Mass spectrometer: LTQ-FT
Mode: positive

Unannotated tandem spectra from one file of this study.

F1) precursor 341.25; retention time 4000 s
> m_z=108.99 y=3
> m_z=120.98 y=4
> m_z=135.07 y=3
> m_z=161.02 y=4
> m_z=173.11 y=3
> m_z=187.10 y=2
> m_z=247.18 y=7
> m_z=323.24 y=100

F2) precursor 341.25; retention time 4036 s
> m_z=109.05 y=3
> m_z=121.05 y=3
> m_z=135.07 y=5
> m_z=247.28 y=5
> m_z=299.25 y=4
> m_z=305.29 y=4
> m_z=323.23 y=100

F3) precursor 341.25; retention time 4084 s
> m_z=121.01 y=2
> m_z=135.09 y=3
> m_z=247.31 y=6
> m_z=299.23 y=2
> m_z=305.36 y=2
> m_z=323.24 y=100

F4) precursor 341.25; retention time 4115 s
> m_z=121.02 y=4
> m_z=135.05 y=4
> m_z=146.95 y=2
> m_z=160.94 y=2
> m_z=245.16 y=2
> m_z=247.21 y=6
> m_z=305.23 y=4
> m_z=323.23 y=100

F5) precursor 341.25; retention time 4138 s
> m_z=108.97 y=2
> m_z=120.98 y=3
> m_z=135.03 y=4
> m_z=147.05 y=2
> m_z=149.00 y=3
> m_z=217.19 y=2
> m_z=245.24 y=2
> m_z=247.31 y=6
> m_z=305.26 y=2
> m_z=323.23 y=100

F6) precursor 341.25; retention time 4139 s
> m_z=120.96 y=4
> m_z=135.01 y=4
> m_z=146.98 y=2
> m_z=149.13 y=3
> m_z=247.31 y=6
> m_z=305.26 y=4
> m_z=323.23 y=100

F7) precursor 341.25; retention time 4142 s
> m_z=108.91 y=2
> m_z=121.05 y=4
> m_z=135.09 y=3
> m_z=146.99 y=3
> m_z=149.05 y=3
> m_z=161.01 y=2
> m_z=247.24 y=7
> m_z=299.30 y=2
> m_z=305.32 y=3
> m_z=323.24 y=100

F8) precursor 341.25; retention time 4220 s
> m_z=121.04 y=4
> m_z=147.07 y=3
> m_z=149.06 y=2
> m_z=161.08 y=2
> m_z=175.08 y=2
> m_z=245.28 y=2
> m_z=247.27 y=6
> m_z=305.08 y=4
> m_z=323.23 y=100

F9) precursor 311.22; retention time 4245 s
> m_z=119.85 y=4
> m_z=125.92 y=6
> m_z=142.99 y=7
> m_z=171.15 y=4
> m_z=197.49 y=7
> m_z=198.74 y=7
> m_z=207.23 y=5
> m_z=217.40 y=4
> m_z=229.28 y=5
> m_z=239.26 y=7
> m_z=242.80 y=6
> m_z=265.08 y=6
> m_z=275.04 y=13
> m_z=293.21 y=100

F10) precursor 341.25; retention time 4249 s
> m_z=121.01 y=4
> m_z=134.99 y=3
> m_z=147.03 y=2
> m_z=175.17 y=2
> m_z=247.26 y=5
> m_z=305.32 y=3
> m_z=323.25 y=100

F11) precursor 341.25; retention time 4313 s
> m_z=120.98 y=4
> m_z=135.09 y=3
> m_z=147.05 y=3
> m_z=149.06 y=4
> m_z=247.24 y=6
> m_z=305.15 y=3
> m_z=323.24 y=100

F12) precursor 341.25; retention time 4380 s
> m_z=108.94 y=2
> m_z=121.02 y=5
> m_z=135.11 y=5
> m_z=149.01 y=3
> m_z=187.03 y=2
> m_z=231.15 y=2
> m_z=245.29 y=2
> m_z=247.30 y=5
> m_z=299.21 y=3
> m_z=305.13 y=4
> m_z=323.23 y=100

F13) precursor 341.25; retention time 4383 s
> m_z=120.98 y=4
> m_z=135.05 y=4
> m_z=143.01 y=2
> m_z=247.23 y=5
> m_z=299.22 y=2
> m_z=305.13 y=2
> m_z=323.24 y=100

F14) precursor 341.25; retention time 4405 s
> m_z=121.05 y=4
> m_z=134.91 y=3
> m_z=147.00 y=3
> m_z=149.01 y=2
> m_z=247.23 y=5
> m_z=305.31 y=3
> m_z=323.25 y=100

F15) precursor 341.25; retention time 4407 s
> m_z=109.02 y=4
> m_z=121.03 y=3
> m_z=135.06 y=4
> m_z=161.07 y=2
> m_z=247.12 y=6
> m_z=299.29 y=2
> m_z=305.26 y=3
> m_z=323.24 y=100

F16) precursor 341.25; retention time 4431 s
> m_z=109.00 y=2
> m_z=120.95 y=3
> m_z=123.00 y=2
> m_z=134.99 y=5
> m_z=147.01 y=2
> m_z=148.99 y=3
> m_z=160.98 y=2
> m_z=247.27 y=7
> m_z=305.28 y=5
> m_z=323.24 y=100

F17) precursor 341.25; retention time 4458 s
> m_z=108.94 y=2
> m_z=121.03 y=3
> m_z=134.98 y=4
> m_z=147.05 y=2
> m_z=149.01 y=3
> m_z=161.03 y=2
> m_z=247.17 y=7
> m_z=299.20 y=2
> m_z=305.18 y=5
> m_z=323.24 y=100
> m_z=341.08 y=2

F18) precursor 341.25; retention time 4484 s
> m_z=108.95 y=2
> m_z=121.05 y=4
> m_z=135.08 y=4
> m_z=147.08 y=2
> m_z=149.03 y=2
> m_z=160.95 y=2
> m_z=247.19 y=5
> m_z=305.30 y=4
> m_z=323.23 y=100

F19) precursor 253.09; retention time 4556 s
> m_z=95.03 y=2
> m_z=129.05 y=6
> m_z=147.02 y=3
> m_z=151.03 y=58
> m_z=152.06 y=4
> m_z=178.93 y=2
> m_z=185.04 y=2
> m_z=197.04 y=4
> m_z=211.19 y=3
> m_z=217.18 y=5
> m_z=225.11 y=12
> m_z=235.08 y=22
> m_z=238.03 y=5
> m_z=253.08 y=100

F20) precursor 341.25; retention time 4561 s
> m_z=120.97 y=4
> m_z=135.08 y=4
> m_z=146.97 y=3
> m_z=247.27 y=4
> m_z=305.20 y=4
> m_z=323.24 y=100

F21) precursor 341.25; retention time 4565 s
> m_z=120.98 y=3
> m_z=135.12 y=4
> m_z=146.88 y=3
> m_z=160.99 y=2
> m_z=245.17 y=3
> m_z=247.28 y=5
> m_z=305.31 y=3
> m_z=323.25 y=100

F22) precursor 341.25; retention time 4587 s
> m_z=109.05 y=3
> m_z=120.99 y=5
> m_z=135.07 y=4
> m_z=147.02 y=3
> m_z=160.95 y=2
> m_z=175.08 y=2
> m_z=247.22 y=4
> m_z=305.11 y=3
> m_z=323.25 y=100

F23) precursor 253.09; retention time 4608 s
> m_z=104.99 y=2
> m_z=128.88 y=7
> m_z=150.92 y=68
> m_z=152.03 y=5
> m_z=166.97 y=4
> m_z=195.17 y=3
> m_z=196.97 y=4
> m_z=211.21 y=2
> m_z=217.21 y=14
> m_z=225.15 y=9
> m_z=235.10 y=23
> m_z=238.07 y=12
> m_z=239.06 y=2
> m_z=253.08 y=100

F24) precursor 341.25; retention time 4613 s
> m_z=109.04 y=2
> m_z=121.04 y=4
> m_z=135.07 y=3
> m_z=146.97 y=2
> m_z=160.99 y=2
> m_z=173.02 y=2
> m_z=247.20 y=6
> m_z=305.32 y=3
> m_z=323.25 y=100

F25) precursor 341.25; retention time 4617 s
> m_z=120.92 y=4
> m_z=135.06 y=4
> m_z=146.99 y=3
> m_z=247.22 y=6
> m_z=305.29 y=2
> m_z=323.24 y=100

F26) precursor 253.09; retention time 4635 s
> m_z=128.97 y=5
> m_z=135.02 y=4
> m_z=151.01 y=72
> m_z=151.95 y=7
> m_z=168.92 y=5
> m_z=174.90 y=5
> m_z=195.07 y=5
> m_z=197.04 y=4
> m_z=207.04 y=4
> m_z=217.17 y=13
> m_z=225.18 y=16
> m_z=235.05 y=33
> m_z=238.12 y=15
> m_z=253.09 y=100

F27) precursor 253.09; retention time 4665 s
> m_z=103.05 y=4
> m_z=128.88 y=10
> m_z=151.01 y=68
> m_z=167.21 y=4
> m_z=179.03 y=4
> m_z=195.09 y=4
> m_z=197.09 y=4
> m_z=207.11 y=3
> m_z=211.08 y=6
> m_z=217.25 y=14
> m_z=225.07 y=11
> m_z=235.12 y=37
> m_z=238.15 y=11
> m_z=253.08 y=100

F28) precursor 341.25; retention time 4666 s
> m_z=109.06 y=2
> m_z=120.98 y=3
> m_z=135.15 y=4
> m_z=147.02 y=2
> m_z=149.07 y=3
> m_z=160.99 y=3
> m_z=247.32 y=5
> m_z=305.26 y=3
> m_z=323.24 y=100

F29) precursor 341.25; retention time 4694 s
> m_z=109.05 y=4
> m_z=120.96 y=5
> m_z=135.05 y=3
> m_z=147.00 y=2
> m_z=149.06 y=4
> m_z=161.04 y=3
> m_z=217.12 y=2
> m_z=247.21 y=5
> m_z=323.23 y=100

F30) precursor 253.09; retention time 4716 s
> m_z=128.88 y=7
> m_z=150.99 y=63
> m_z=151.95 y=4
> m_z=152.92 y=3
> m_z=175.10 y=3
> m_z=183.17 y=3
> m_z=195.15 y=3
> m_z=197.17 y=12
> m_z=211.16 y=7
> m_z=217.28 y=11
> m_z=225.12 y=12
> m_z=235.17 y=33
> m_z=238.05 y=9
> m_z=253.09 y=100

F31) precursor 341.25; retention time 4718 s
> m_z=109.06 y=2
> m_z=120.99 y=3
> m_z=135.04 y=4
> m_z=146.99 y=2
> m_z=149.01 y=2
> m_z=160.97 y=2
> m_z=247.29 y=7
> m_z=299.27 y=2
> m_z=305.25 y=2
> m_z=323.24 y=100

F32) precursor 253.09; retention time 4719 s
> m_z=127.02 y=3
> m_z=129.02 y=7
> m_z=135.10 y=4
> m_z=151.01 y=78
> m_z=152.02 y=5
> m_z=167.17 y=5
> m_z=197.11 y=10
> m_z=207.10 y=3
> m_z=211.13 y=4
> m_z=217.13 y=16
> m_z=225.18 y=18
> m_z=235.13 y=36
> m_z=238.15 y=13
> m_z=253.08 y=100

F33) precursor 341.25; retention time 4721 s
> m_z=120.94 y=3
> m_z=135.06 y=3
> m_z=147.05 y=4
> m_z=149.03 y=2
> m_z=160.96 y=2
> m_z=247.26 y=5
> m_z=305.25 y=2
> m_z=323.25 y=100

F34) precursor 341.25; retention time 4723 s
> m_z=109.04 y=2
> m_z=121.01 y=4
> m_z=135.05 y=3
> m_z=147.04 y=3
> m_z=149.09 y=2
> m_z=161.11 y=2
> m_z=217.12 y=2
> m_z=231.16 y=2
> m_z=247.30 y=5
> m_z=305.20 y=3
> m_z=323.24 y=100

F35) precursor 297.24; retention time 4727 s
> m_z=122.90 y=2
> m_z=135.06 y=3
> m_z=139.03 y=4
> m_z=183.05 y=3
> m_z=197.04 y=5
> m_z=209.13 y=2
> m_z=219.27 y=3
> m_z=221.25 y=3
> m_z=237.28 y=5
> m_z=239.21 y=10
> m_z=243.21 y=3
> m_z=261.24 y=4
> m_z=279.24 y=100

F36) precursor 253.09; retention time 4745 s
> m_z=128.90 y=6
> m_z=132.99 y=3
> m_z=150.94 y=53
> m_z=152.03 y=3
> m_z=167.01 y=5
> m_z=179.09 y=4
> m_z=197.14 y=12
> m_z=207.17 y=5
> m_z=211.18 y=6
> m_z=217.22 y=10
> m_z=225.03 y=11
> m_z=235.15 y=38
> m_z=238.15 y=12
> m_z=253.09 y=100

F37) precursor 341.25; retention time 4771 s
> m_z=121.00 y=2
> m_z=135.04 y=3
> m_z=161.01 y=2
> m_z=247.33 y=5
> m_z=305.27 y=3
> m_z=323.25 y=100

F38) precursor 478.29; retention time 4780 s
> m_z=337.29 y=100
> m_z=460.22 y=5

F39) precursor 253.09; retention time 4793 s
> m_z=95.06 y=4
> m_z=123.00 y=3
> m_z=128.99 y=11
> m_z=150.89 y=68
> m_z=188.97 y=3
> m_z=197.08 y=6
> m_z=207.14 y=5
> m_z=209.35 y=3
> m_z=211.04 y=4
> m_z=217.19 y=13
> m_z=225.19 y=12
> m_z=235.19 y=45
> m_z=238.10 y=9
> m_z=253.08 y=100

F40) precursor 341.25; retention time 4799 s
> m_z=121.06 y=3
> m_z=135.01 y=3
> m_z=161.07 y=3
> m_z=247.32 y=5
> m_z=305.25 y=3
> m_z=323.24 y=100

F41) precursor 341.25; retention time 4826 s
> m_z=120.99 y=3
> m_z=135.07 y=4
> m_z=147.01 y=3
> m_z=149.06 y=2
> m_z=161.06 y=3
> m_z=247.23 y=5
> m_z=305.28 y=2
> m_z=323.23 y=100

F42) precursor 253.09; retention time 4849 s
> m_z=95.03 y=3
> m_z=128.90 y=6
> m_z=151.01 y=64
> m_z=151.90 y=4
> m_z=169.00 y=5
> m_z=195.10 y=4
> m_z=197.14 y=4
> m_z=207.13 y=4
> m_z=211.07 y=7
> m_z=217.20 y=17
> m_z=225.13 y=13
> m_z=235.18 y=46
> m_z=238.08 y=16
> m_z=253.08 y=100

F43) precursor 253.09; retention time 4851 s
> m_z=95.00 y=6
> m_z=128.86 y=8
> m_z=137.01 y=5
> m_z=150.92 y=57
> m_z=152.11 y=5
> m_z=195.14 y=4
> m_z=197.09 y=5
> m_z=207.26 y=5
> m_z=211.15 y=5
> m_z=217.24 y=9
> m_z=225.14 y=13
> m_z=235.23 y=38
> m_z=238.18 y=7
> m_z=253.09 y=100

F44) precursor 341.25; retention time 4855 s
> m_z=109.06 y=2
> m_z=120.95 y=4
> m_z=135.06 y=4
> m_z=146.92 y=2
> m_z=149.06 y=2
> m_z=160.95 y=2
> m_z=217.17 y=2
> m_z=245.19 y=2
> m_z=247.29 y=6
> m_z=305.26 y=2
> m_z=323.23 y=100

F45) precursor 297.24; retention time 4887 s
> m_z=109.09 y=2
> m_z=139.02 y=3
> m_z=197.00 y=4
> m_z=211.01 y=3
> m_z=221.21 y=2
> m_z=227.34 y=2
> m_z=237.18 y=3
> m_z=239.19 y=8
> m_z=243.29 y=2
> m_z=261.19 y=4
> m_z=279.23 y=100
> m_z=287.85 y=2

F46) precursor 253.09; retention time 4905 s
> m_z=94.99 y=7
> m_z=126.96 y=5
> m_z=128.98 y=7
> m_z=150.97 y=56
> m_z=152.04 y=7
> m_z=155.01 y=5
> m_z=197.17 y=6
> m_z=207.05 y=10
> m_z=211.03 y=7
> m_z=217.15 y=14
> m_z=225.12 y=13
> m_z=235.16 y=47
> m_z=238.04 y=8
> m_z=253.08 y=100

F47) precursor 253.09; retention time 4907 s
> m_z=95.02 y=5
> m_z=123.05 y=11
> m_z=128.98 y=8
> m_z=150.94 y=76
> m_z=152.02 y=8
> m_z=175.08 y=5
> m_z=207.18 y=6
> m_z=211.23 y=10
> m_z=217.22 y=22
> m_z=225.14 y=17
> m_z=235.13 y=57
> m_z=238.13 y=12
> m_z=244.26 y=7
> m_z=253.09 y=100

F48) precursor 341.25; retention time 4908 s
> m_z=120.95 y=4
> m_z=135.07 y=4
> m_z=147.04 y=4
> m_z=149.09 y=3
> m_z=161.00 y=2
> m_z=175.06 y=3
> m_z=247.20 y=6
> m_z=305.29 y=3
> m_z=323.24 y=100

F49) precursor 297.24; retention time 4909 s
> m_z=123.01 y=3
> m_z=135.04 y=3
> m_z=138.92 y=2
> m_z=183.05 y=4
> m_z=197.12 y=3
> m_z=211.11 y=2
> m_z=225.06 y=2
> m_z=237.17 y=2
> m_z=239.15 y=10
> m_z=243.27 y=2
> m_z=251.26 y=3
> m_z=261.14 y=5
> m_z=279.24 y=100

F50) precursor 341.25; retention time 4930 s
> m_z=109.07 y=2
> m_z=121.05 y=3
> m_z=134.97 y=3
> m_z=147.02 y=3
> m_z=149.10 y=2
> m_z=161.04 y=3
> m_z=175.07 y=2
> m_z=247.32 y=6
> m_z=323.24 y=100

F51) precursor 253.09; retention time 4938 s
> m_z=94.84 y=5
> m_z=129.03 y=13
> m_z=151.05 y=81
> m_z=152.13 y=6
> m_z=155.15 y=8
> m_z=165.03 y=5
> m_z=167.04 y=7
> m_z=197.08 y=8
> m_z=211.23 y=13
> m_z=217.20 y=17
> m_z=225.15 y=23
> m_z=235.14 y=74
> m_z=238.16 y=12
> m_z=253.09 y=100

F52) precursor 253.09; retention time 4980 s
> m_z=95.01 y=6
> m_z=107.03 y=11
> m_z=133.03 y=6
> m_z=150.92 y=80
> m_z=152.05 y=9
> m_z=182.92 y=11
> m_z=197.02 y=12
> m_z=207.16 y=7
> m_z=211.09 y=8
> m_z=217.09 y=24
> m_z=225.20 y=10
> m_z=235.17 y=60
> m_z=238.05 y=10
> m_z=253.08 y=100

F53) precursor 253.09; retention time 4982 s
> m_z=95.07 y=7
> m_z=126.97 y=7
> m_z=129.00 y=14
> m_z=149.03 y=8
> m_z=150.96 y=75
> m_z=155.11 y=8
> m_z=168.99 y=8
> m_z=197.07 y=11
> m_z=211.21 y=14
> m_z=217.05 y=17
> m_z=225.24 y=22
> m_z=235.17 y=73
> m_z=238.06 y=12
> m_z=253.09 y=100

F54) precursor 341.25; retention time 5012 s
> m_z=121.00 y=5
> m_z=135.08 y=7
> m_z=148.99 y=3
> m_z=161.06 y=2
> m_z=217.09 y=4
> m_z=231.10 y=4
> m_z=245.14 y=2
> m_z=247.26 y=8
> m_z=299.27 y=2
> m_z=305.23 y=3
> m_z=323.25 y=100

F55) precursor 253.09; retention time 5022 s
> m_z=94.99 y=7
> m_z=128.95 y=6
> m_z=151.01 y=87
> m_z=161.02 y=7
> m_z=169.08 y=7
> m_z=179.21 y=6
> m_z=196.99 y=12
> m_z=206.91 y=9
> m_z=211.16 y=9
> m_z=217.14 y=28
> m_z=225.05 y=18
> m_z=235.19 y=69
> m_z=238.10 y=13
> m_z=253.08 y=100

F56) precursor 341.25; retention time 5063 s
> m_z=120.92 y=7
> m_z=135.08 y=7
> m_z=147.04 y=2
> m_z=149.08 y=4
> m_z=187.09 y=2
> m_z=231.23 y=5
> m_z=245.09 y=2
> m_z=247.28 y=8
> m_z=299.30 y=3
> m_z=305.30 y=3
> m_z=323.24 y=100

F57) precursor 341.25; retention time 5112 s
> m_z=106.96 y=3
> m_z=108.93 y=3
> m_z=121.03 y=7
> m_z=134.99 y=8
> m_z=149.03 y=3
> m_z=187.02 y=3
> m_z=245.18 y=6
> m_z=247.27 y=10
> m_z=299.28 y=3
> m_z=305.32 y=3
> m_z=323.24 y=100

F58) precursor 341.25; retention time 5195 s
> m_z=108.95 y=2
> m_z=121.00 y=6
> m_z=135.08 y=7
> m_z=149.08 y=2
> m_z=157.06 y=4
> m_z=173.02 y=2
> m_z=182.96 y=2
> m_z=187.06 y=3
> m_z=245.17 y=2
> m_z=247.25 y=12
> m_z=259.20 y=3
> m_z=299.27 y=6
> m_z=305.30 y=4
> m_z=323.23 y=100

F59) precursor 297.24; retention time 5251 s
> m_z=109.05 y=3
> m_z=123.05 y=2
> m_z=139.08 y=2
> m_z=183.10 y=3
> m_z=197.11 y=4
> m_z=211.14 y=3
> m_z=221.20 y=3
> m_z=233.24 y=4
> m_z=237.19 y=4
> m_z=239.19 y=11
> m_z=243.18 y=3
> m_z=251.06 y=4
> m_z=261.15 y=5
> m_z=279.23 y=100

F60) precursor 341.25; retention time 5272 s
> m_z=135.02 y=2
> m_z=173.06 y=2
> m_z=187.02 y=2
> m_z=247.32 y=4
> m_z=305.27 y=4
> m_z=323.25 y=100
